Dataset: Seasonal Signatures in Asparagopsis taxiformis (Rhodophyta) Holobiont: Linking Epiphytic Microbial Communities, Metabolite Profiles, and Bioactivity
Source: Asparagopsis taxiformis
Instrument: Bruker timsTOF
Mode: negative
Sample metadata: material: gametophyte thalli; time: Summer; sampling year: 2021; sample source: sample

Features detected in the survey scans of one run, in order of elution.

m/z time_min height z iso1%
424.897 7.55 1.8e3 - -
504.824 7.55 1.8e3 - -
278.829 7.55 1.7e3 - -
280.828 7.57 3.2e3 - -
282.825 7.57 1.9e3 - -
422.899 7.57 1.9e3 - -
345.071 7.58 2.0e3 - -
377.169 7.62 2.4e3 - -
379.167 7.62 2.2e3 - -
569.621 7.62 1.9e3 - -
433.331 7.62 1.7e3 - -
439.143 7.62 1.7e3 - -
345.246 7.64 2.8e3 - -
441.141 7.64 1.6e3 - -
180.926 7.64 1.6e3 - -
476.341 7.67 2.2e3 - -
784.818 7.67 1.6e3 - -
782.819 7.67 1.5e3 - -
221.155 7.67 1.3e3 - -
702.894 7.69 1.7e3 - -
371.316 7.71 3.0e3 - -
341.176 7.73 2.8e3 - -
349.241 7.75 2.6e3 - -
417.300 7.75 1.7e3 - -
267.233 7.77 2.4e3 - -
536.986 7.79 2.3e3 - -
289.009 7.79 2.1e3 - -
534.988 7.79 2.0e3 - -
197.190 7.80 2.6e3 - -
263.165 7.82 3.1e3 - -
469.283 7.82 3.0e3 - -
530.749 7.84 1.3e3 - -
299.259 7.86 3.4e3 - -
347.159 7.86 2.5e3 - -
532.747 7.86 1.7e3 - -
105.019 7.94 1.6e3 - -
144.965 7.96 1.4e3 - -
355.776 8.01 2.5e3 - -
487.191 8.01 2.4e3 - -
572.772 8.05 3.1e3 - -
574.769 8.05 2.9e3 - -
277.217 8.05 2.8e3 - -
538.792 8.05 2.4e3 - -
570.774 8.05 2.4e3 - -
317.224 8.07 3.3e3 - -
134.973 8.09 1.9e3 - -
383.174 8.09 1.6e3 - -
491.322 8.11 2.5e3 - -
551.344 8.13 1.9e3 - -
430.249 8.13 1.3e3 - -
327.290 8.14 2.3e3 - -
397.306 8.14 1.8e3 - -
361.174 8.16 2.8e3 - -
363.173 8.16 2.4e3 - -
419.316 8.20 2.2e3 - -
624.497 8.20 2.1e3 - -
469.237 8.20 2.1e3 - -
489.188 8.21 2.7e3 - -
165.041 8.21 2.5e3 - -
489.268 8.21 2.1e3 - -
435.176 8.21 1.8e3 - -
221.154 8.25 1.4e3 - -
325.275 8.29 2.5e3 - -
639.486 8.29 1.8e3 - -
615.486 8.29 1.5e3 - -
423.118 8.34 2.1e3 - -
443.141 8.37 3.1e3 - -
116.972 8.37 1.5e3 - -
413.052 8.43 2.4e3 - -
563.020 8.43 1.7e3 - -
238.754 8.44 3.0e3 - -
240.751 8.44 2.9e3 - -
246.826 8.46 1.3e3 - -
547.422 8.48 1.3e3 - -
301.217 8.53 3.3e3 - -
127.001 8.53 1.2e3 - -
305.095 8.55 2.5e3 - -
303.096 8.55 1.9e3 - -
363.257 8.57 2.7e3 - -
783.526 8.57 1.5e3 - -
465.224 8.60 2.8e3 - -
846.733 8.60 1.6e3 - -
271.228 8.62 2.5e3 - -
669.474 8.62 1.5e3 - -
488.811 8.64 2.7e3 - -
484.815 8.64 2.7e3 - -
351.327 8.64 1.6e3 - -
844.736 8.64 1.4e3 - -
327.290 8.64 1.4e3 - -
172.958 8.68 2.0e3 - -
252.751 8.68 1.8e3 - -
525.342 8.71 2.6e3 - -
238.753 8.71 1.7e3 - -
308.197 8.71 1.3e3 - -
365.218 8.73 2.5e3 - -
254.249 8.76 2.5e3 - -
350.306 8.82 3.2e3 - -
315.237 8.82 2.3e3 - -
127.001 8.82 1.6e3 - -
154.947 8.85 2.1e3 - -
144.965 8.85 1.5e3 - -
285.243 8.88 2.2e3 - -
425.185 8.88 2.0e3 - -
521.219 8.91 1.6e3 - -
827.419 8.91 1.2e3 - -
523.216 8.94 1.3e3 - -
411.257 8.97 3.2e3 - -
355.212 8.97 2.9e3 - -
525.210 8.97 2.3e3 - -
488.257 8.97 2.0e3 - -
403.288 9.00 2.2e3 - -
527.206 9.03 1.7e3 - -
316.739 9.03 1.5e3 - -
285.263 9.06 1.9e3 - -
287.178 9.09 3.1e3 - -
411.169 9.09 2.9e3 - -
468.233 9.09 1.9e3 - -
603.187 9.09 1.2e3 - -
489.189 9.12 2.7e3 - -
465.336 9.16 2.8e3 - -
487.192 9.16 2.4e3 - -
141.017 9.19 1.3e3 - -
296.267 9.22 2.3e3 - -
666.238 9.22 1.2e3 - -
441.083 9.25 3.4e3 - -
436.300 9.28 2.3e3 - -
536.294 9.28 2.1e3 - -
682.329 9.28 1.7e3 - -
367.357 9.31 1.4e3 - -
689.316 9.34 1.2e3 - -
486.216 9.38 3.1e3 - -
457.295 9.38 3.1e3 - -
391.020 9.38 3.1e3 - -
484.219 9.38 2.8e3 - -
654.300 9.38 2.4e3 - -
176.949 9.41 1.7e3 - -
337.236 9.44 2.6e3 - -
307.264 9.44 1.9e3 - -
793.508 9.44 1.6e3 - -
449.246 9.44 1.4e3 - -
239.912 9.44 1.3e3 - -
221.155 9.44 1.3e3 - -
435.260 9.47 1.4e3 - -
345.143 9.50 2.0e3 - -
345.015 9.50 1.9e3 - -
634.279 9.50 1.9e3 - -
580.493 9.53 3.3e3 1 45
591.462 9.53 3.0e3 - -
468.248 9.53 2.8e3 - -
650.245 9.53 1.8e3 - -
285.263 9.53 1.6e3 - -
511.259 9.53 1.6e3 - -
734.308 9.59 3.3e3 - -
581.433 9.59 2.8e3 - -
710.264 9.59 2.2e3 - -
809.539 9.59 1.8e3 - -
513.243 9.63 3.2e3 - -
653.428 9.66 1.8e3 - -
625.558 9.69 2.6e3 - -
377.342 9.72 2.2e3 - -
421.281 9.75 2.0e3 - -
736.531 9.75 1.5e3 - -
923.592 9.78 3.0e3 - -
758.577 9.78 2.8e3 - -
783.525 9.78 2.7e3 - -
734.532 9.78 2.5e3 - -
563.248 9.78 2.3e3 - -
669.618 9.78 1.9e3 - -
634.275 9.82 2.6e3 - -
230.831 9.82 2.1e3 - -
126.936 9.82 1.7e3 - -
304.265 9.85 3.4e3 - -
508.262 9.85 2.5e3 - -
226.835 9.85 2.1e3 - -
833.326 9.88 3.4e3 - -
656.296 9.88 2.1e3 - -
298.283 9.91 2.9e3 - -
975.580 9.91 2.5e3 - -
695.487 9.91 2.2e3 - -
985.607 9.91 2.1e3 - -
667.306 9.91 1.8e3 - -
556.268 9.91 1.7e3 - -
517.262 9.91 1.5e3 - -
536.293 9.94 3.2e3 - -
541.274 9.94 2.3e3 - -
435.296 9.94 2.2e3 - -
457.259 9.94 1.4e3 - -
680.278 9.94 1.4e3 - -
540.272 9.94 1.3e3 - -
381.194 9.94 1.1e3 - -
383.352 9.97 1.9e3 - -
560.277 9.97 1.7e3 - -
708.405 10.00 1.8e3 - -
519.258 10.04 1.4e3 - -
172.883 10.04 1.2e3 - -
442.264 10.07 2.8e3 - -
177.092 10.10 1.9e3 - -
407.145 10.10 1.3e3 - -
689.500 10.10 1.2e3 - -
437.276 10.13 3.3e3 - -
